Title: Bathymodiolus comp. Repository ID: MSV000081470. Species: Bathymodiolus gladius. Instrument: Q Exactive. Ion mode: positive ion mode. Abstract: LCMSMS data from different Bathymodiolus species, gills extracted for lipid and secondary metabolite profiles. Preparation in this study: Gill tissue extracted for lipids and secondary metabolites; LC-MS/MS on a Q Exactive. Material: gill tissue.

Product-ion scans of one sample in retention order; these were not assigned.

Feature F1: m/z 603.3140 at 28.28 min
strong (>30%): 603.3116
weak (<5%): 483.3618 217.9105 317.2430 527.6105 90.9771 59.0497 427.0160 245.7782 105.0848

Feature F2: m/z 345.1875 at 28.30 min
strong (>30%): 345.1878 284.2580
medium (5-30%): 74.0606 283.2460 266.2481 255.1571 285.2612
weak (<5%): 273.1672 287.1462 272.8723 57.0707 95.0858 89.0601 210.8734 229.1042 81.0704 336.8021 69.0704 270.8768 276.8687 273.8871 208.8772 118.0864 59.0498 67.0549 123.1170 98.9844 71.0860

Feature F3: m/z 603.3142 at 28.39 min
strong (>30%): 603.3115
weak (<5%): 396.1841 133.0848 374.8323 303.9043 177.2101

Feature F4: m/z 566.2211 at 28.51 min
strong (>30%): 485.3793 486.3817 351.1657
medium (5-30%): 505.1676 485.2861 221.9508 287.2376 269.2263 89.0603
weak (<5%): 366.7756 59.0498 449.1467 544.0767 105.0703 57.0705 203.1796 450.2597 263.1582 81.0707 486.2820 56.9210

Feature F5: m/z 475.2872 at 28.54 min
strong (>30%): 475.2809
medium (5-30%): 433.2328 429.2812 431.2139 340.8000 59.0498
weak (<5%): 313.2747 90.9771 338.8039 336.8051 364.7808 362.7821 120.9662 313.0436 109.1021 364.3176 91.0816 118.9020 55.9414

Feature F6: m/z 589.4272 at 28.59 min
strong (>30%): 589.4264
weak (<5%): 254.9168 139.0148 104.1073 89.0598 404.1797 296.8802 310.9670 573.4254 471.6823 176.0585 461.9440

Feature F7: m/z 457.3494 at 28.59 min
strong (>30%): 457.3492
weak (<5%): 129.0522 59.0499 133.0854 57.0705

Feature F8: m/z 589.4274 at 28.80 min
strong (>30%): 589.4263
weak (<5%): 495.1066 104.1070 59.0497 89.0599 90.9769 71.0859 425.2342 496.1147 170.0330 280.6974 437.8943 251.2924 450.5307 484.1613

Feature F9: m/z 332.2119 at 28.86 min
strong (>30%): 332.2122 270.2697 304.8643 260.8747 98.9845
medium (5-30%): 269.2665 303.8672 259.8776 286.8537 268.2630 271.2728 242.8635
weak (<5%): 285.8567 258.8769 302.8669 176.9887 57.0705 174.9391

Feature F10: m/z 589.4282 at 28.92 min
strong (>30%): 589.4280
weak (<5%): 104.1072 59.0498 89.0601 139.0157 133.0859 247.2053 88.9644

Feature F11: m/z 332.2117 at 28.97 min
strong (>30%): 332.2120 270.2696 304.8643 260.8746
medium (5-30%): 98.9845 269.2664 303.8669 286.8538 259.8778 268.2630 271.2729 242.8636
weak (<5%): 258.8765 285.8557 302.8672 176.9887 66.9098 180.8640 241.8666 176.9377

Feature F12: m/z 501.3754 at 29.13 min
strong (>30%): 501.3766 59.0499
medium (5-30%): 338.8004 117.0912 336.8037 276.9495 364.7802 459.2477 272.8727 274.8729 362.7816
weak (<5%): 270.8776 339.8031 354.7961 334.8065 360.7857 339.2909 90.9772 57.0343 89.0604 258.9391 337.8051 133.0856 60.0531 401.2159 115.0749 210.8722 352.7973
